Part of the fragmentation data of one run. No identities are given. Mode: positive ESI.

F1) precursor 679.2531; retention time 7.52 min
(132.102, 70)
(150.055, 72)
(165.049, 70)
(177.096, 68)
(230.870, 77)
(246.923, 94)
(285.000, 102)
(291.157, 70)
(307.196, 74)
(337.105, 736)
(338.108, 151)
(340.216, 74)
(347.307, 98)
(353.289, 117)
(365.135, 999)
(366.138, 189)
(367.165, 91)
(433.930, 79)
(438.789, 83)
(465.690, 98)
(671.469, 85)
(676.473, 70)

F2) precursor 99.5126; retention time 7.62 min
(76.930, 37)
(78.997, 58)
(83.998, 37)
(88.004, 776)
(88.984, 35)
(89.002, 103)
(90.002, 84)
(97.010, 999)
(97.954, 35)
(98.009, 184)

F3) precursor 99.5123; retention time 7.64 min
(78.998, 94)
(88.005, 606)
(89.002, 92)
(93.000, 30)
(97.010, 999)
(97.032, 24)
(98.008, 224)

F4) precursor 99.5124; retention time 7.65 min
(78.998, 52)
(80.060, 24)
(81.069, 28)
(83.996, 64)
(87.004, 27)
(88.005, 516)
(88.984, 31)
(97.010, 999)
(98.009, 123)

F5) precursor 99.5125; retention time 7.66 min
(76.936, 37)
(78.998, 139)
(79.997, 40)
(83.997, 111)
(84.995, 42)
(88.004, 713)
(88.988, 49)
(89.004, 121)
(89.081, 23)
(97.010, 999)
(97.954, 25)
(98.006, 207)

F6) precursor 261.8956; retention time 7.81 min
(115.964, 428)
(116.978, 480)
(136.992, 389)
(145.017, 493)
(145.066, 415)
(154.984, 324)
(168.980, 260)
(172.988, 350)
(193.949, 363)
(194.018, 688)
(204.857, 376)
(220.871, 260)
(223.864, 506)
(232.889, 299)
(233.892, 272)
(236.913, 363)
(237.898, 999)
(244.885, 402)
(253.904, 169)
(258.884, 260)
(259.884, 156)

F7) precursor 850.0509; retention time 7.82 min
(165.929, 78)
(181.100, 68)
(183.966, 93)
(195.142, 66)
(209.076, 117)
(212.920, 68)
(242.099, 72)
(245.123, 88)
(245.937, 72)
(247.901, 68)
(248.001, 92)
(256.966, 74)
(297.936, 134)
(317.938, 74)
(388.987, 95)
(409.774, 80)
(423.054, 72)
(523.974, 68)
(563.966, 113)
(675.984, 111)
(808.004, 999)
(809.005, 236)

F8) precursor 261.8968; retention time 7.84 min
(118.944, 325)
(118.973, 437)
(121.959, 699)
(152.991, 537)
(191.888, 400)
(194.009, 412)
(194.871, 325)
(212.886, 549)
(215.889, 724)
(230.846, 262)
(233.898, 862)
(235.884, 562)
(238.001, 337)
(238.876, 999)
(243.888, 425)
(245.232, 574)
(246.890, 449)
(251.918, 549)
(255.912, 237)
(257.901, 599)
(258.885, 300)
(261.899, 649)

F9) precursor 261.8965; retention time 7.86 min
(98.960, 678)
(101.057, 821)
(113.063, 607)
(115.969, 678)
(118.964, 732)
(148.963, 767)
(194.017, 553)
(196.886, 518)
(210.883, 839)
(219.904, 303)
(225.899, 535)
(228.899, 482)
(230.869, 589)
(237.893, 535)
(243.886, 571)
(251.911, 464)
(252.910, 571)
(254.877, 482)
(256.885, 999)
(257.873, 446)
(260.202, 339)

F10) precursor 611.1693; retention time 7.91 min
(149.047, 325)
(167.058, 304)
(191.001, 188)
(207.036, 175)
(223.066, 653)
(225.040, 454)
(227.037, 213)
(250.973, 188)
(267.001, 467)
(268.998, 177)
(281.052, 201)
(285.014, 562)
(297.080, 196)
(299.066, 437)
(355.071, 779)
(356.072, 296)
(357.073, 194)
(358.068, 213)
(371.102, 722)
(372.103, 232)
(445.121, 186)
(609.361, 999)

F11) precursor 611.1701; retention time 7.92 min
(117.091, 126)
(149.046, 233)
(177.110, 168)
(207.034, 173)
(211.007, 170)
(212.977, 126)
(223.062, 325)
(226.041, 312)
(227.028, 157)
(250.969, 136)
(264.850, 163)
(266.998, 199)
(268.007, 168)
(283.031, 296)
(285.010, 464)
(355.074, 999)
(356.074, 244)
(357.076, 299)
(359.024, 388)
(371.098, 684)
(429.080, 126)
(609.362, 705)

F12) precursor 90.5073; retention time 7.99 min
(79.000, 731)
(79.060, 74)
(83.997, 349)
(88.004, 999)
(89.004, 329)

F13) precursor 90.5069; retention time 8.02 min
(79.496, 283)
(84.944, 225)
(88.006, 999)

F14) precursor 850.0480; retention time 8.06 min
(108.085, 146)
(117.090, 146)
(137.055, 131)
(143.110, 153)
(158.998, 128)
(197.081, 175)
(225.930, 168)
(233.060, 146)
(237.944, 135)
(237.979, 124)
(238.955, 135)
(251.087, 124)
(317.945, 124)
(321.165, 131)
(337.093, 215)
(411.942, 208)
(457.790, 139)
(583.980, 215)
(667.457, 128)
(675.961, 175)
(808.011, 999)
(809.004, 226)

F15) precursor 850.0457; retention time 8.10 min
(117.089, 80)
(166.103, 56)
(166.129, 88)
(175.986, 64)
(227.953, 57)
(240.926, 68)
(246.918, 54)
(263.124, 52)
(284.817, 50)
(320.918, 53)
(554.381, 61)
(564.000, 68)
(648.492, 81)
(656.979, 50)
(675.994, 91)
(695.991, 57)
(751.560, 56)
(807.700, 65)
(807.937, 52)
(808.000, 999)
(808.994, 194)
(850.044, 172)

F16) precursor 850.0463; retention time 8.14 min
(126.100, 82)
(143.074, 99)
(164.961, 73)
(175.987, 126)
(197.115, 108)
(208.969, 77)
(225.081, 104)
(228.911, 112)
(246.925, 157)
(267.013, 82)
(312.752, 77)
(320.920, 93)
(337.116, 101)
(365.134, 75)
(384.735, 93)
(467.797, 75)
(583.394, 75)
(670.432, 75)
(675.967, 214)
(693.998, 108)
(808.003, 999)
(809.000, 139)

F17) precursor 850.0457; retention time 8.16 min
(82.946, 95)
(122.008, 119)
(149.944, 92)
(207.176, 83)
(211.996, 88)
(212.912, 97)
(227.925, 133)
(237.116, 95)
(245.940, 110)
(250.908, 90)
(260.186, 128)
(299.928, 182)
(319.952, 144)
(342.938, 95)
(350.272, 95)
(370.991, 83)
(467.826, 90)
(692.519, 88)
(762.547, 90)
(807.937, 128)
(808.002, 999)
(809.004, 263)

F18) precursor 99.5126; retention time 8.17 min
(78.998, 44)
(79.990, 23)
(83.996, 42)
(88.004, 250)
(91.007, 53)
(92.994, 56)
(97.010, 999)
(98.008, 188)

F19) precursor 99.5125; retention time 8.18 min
(75.934, 31)
(79.000, 246)
(79.998, 54)
(80.995, 74)
(88.004, 783)
(89.002, 82)
(92.949, 32)
(93.000, 38)
(97.010, 999)
(97.950, 37)
(98.008, 188)

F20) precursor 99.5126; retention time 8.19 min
(78.999, 68)
(83.997, 64)
(88.004, 389)
(89.004, 32)
(97.009, 999)
(97.036, 31)
(98.010, 148)

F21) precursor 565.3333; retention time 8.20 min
(141.090, 60)
(153.132, 71)
(171.117, 67)
(189.978, 50)
(207.142, 55)
(214.083, 62)
(227.022, 48)
(236.853, 72)
(265.955, 57)
(281.296, 124)
(282.282, 592)
(283.279, 55)
(288.150, 51)
(299.309, 255)
(309.330, 216)
(310.312, 439)
(323.100, 53)
(327.341, 131)
(353.720, 60)
(403.348, 55)
(548.569, 57)
(565.336, 999)

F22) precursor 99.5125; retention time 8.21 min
(79.000, 32)
(83.996, 43)
(84.945, 36)
(87.977, 36)
(88.005, 714)
(89.005, 147)
(94.000, 60)
(96.966, 54)
(97.011, 999)
(98.005, 128)

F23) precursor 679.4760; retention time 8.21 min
(115.076, 151)
(117.088, 312)
(132.092, 197)
(157.112, 158)
(175.139, 302)
(186.129, 352)
(209.135, 270)
(233.175, 204)
(244.172, 240)
(255.169, 155)
(302.199, 151)
(313.198, 240)
(337.104, 187)
(350.228, 194)
(365.134, 999)
(371.238, 187)
(380.238, 161)
(389.252, 296)
(468.822, 200)
(495.323, 240)
(496.317, 191)
(621.306, 194)

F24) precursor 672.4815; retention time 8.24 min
(79.064, 373)
(97.067, 276)
(99.079, 861)
(101.096, 410)
(108.087, 529)
(115.076, 617)
(117.094, 999)
(137.106, 456)
(157.111, 272)
(166.130, 842)
(175.133, 704)
(186.124, 354)
(195.151, 285)
(215.148, 318)
(233.175, 746)
(255.158, 249)
(291.220, 258)
(331.217, 506)
(385.217, 382)
(389.246, 262)
(447.301, 428)
(505.346, 635)

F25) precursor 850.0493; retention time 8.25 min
(94.072, 98)
(149.948, 190)
(154.998, 103)
(165.934, 93)
(215.980, 139)
(228.917, 216)
(232.048, 90)
(245.935, 144)
(246.917, 118)
(248.917, 108)
(319.940, 160)
(389.251, 100)
(411.377, 134)
(416.786, 93)
(418.869, 111)
(497.332, 111)
(563.970, 106)
(675.885, 111)
(719.470, 95)
(808.000, 999)
(809.500, 103)
(850.045, 108)

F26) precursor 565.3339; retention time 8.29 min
(94.944, 48)
(97.101, 74)
(139.039, 62)
(144.069, 80)
(151.083, 55)
(156.089, 54)
(160.089, 58)
(190.029, 70)
(195.105, 68)
(229.188, 48)
(282.276, 84)
(299.310, 57)
(310.312, 224)
(311.383, 57)
(327.342, 228)
(328.813, 51)
(348.188, 54)
(456.100, 52)
(462.725, 51)
(522.765, 57)
(534.596, 64)
(565.338, 999)

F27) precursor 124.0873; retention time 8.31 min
(116.974, 51)
(124.087, 999)

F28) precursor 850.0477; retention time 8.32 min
(81.069, 105)
(83.022, 75)
(165.047, 73)
(175.988, 73)
(179.074, 75)
(231.982, 83)
(236.961, 77)
(245.935, 141)
(256.960, 105)
(266.996, 72)
(267.118, 73)
(319.397, 108)
(321.163, 70)
(339.947, 90)
(506.831, 86)
(563.970, 162)
(583.965, 81)
(680.602, 79)
(785.030, 77)
(808.001, 999)
(808.990, 129)
(850.046, 77)

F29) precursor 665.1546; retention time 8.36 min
(79.061, 35)
(81.073, 31)
(87.046, 227)
(99.081, 263)
(101.097, 114)
(108.086, 416)
(115.076, 305)
(117.092, 999)
(118.096, 61)
(137.108, 87)
(157.123, 57)
(166.127, 95)
(175.039, 36)
(175.135, 456)
(176.134, 32)
(195.151, 39)
(233.178, 140)
(234.179, 55)
(291.219, 140)
(359.018, 33)
(367.266, 39)
(425.318, 36)

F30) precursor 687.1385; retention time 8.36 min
(99.080, 41)
(137.111, 49)
(157.130, 71)
(181.093, 49)
(203.092, 48)
(213.018, 58)
(215.155, 56)
(233.079, 44)
(233.175, 58)
(261.145, 59)
(273.699, 59)
(287.254, 48)
(300.168, 56)
(359.028, 67)
(409.265, 57)
(429.099, 74)
(574.899, 48)
(612.424, 45)
(619.388, 47)
(677.516, 57)
(685.349, 47)
(687.135, 999)

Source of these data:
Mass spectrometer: maXis
Run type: blank
Data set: CMI - UVA Fecal Metabolomics 10.11.2018
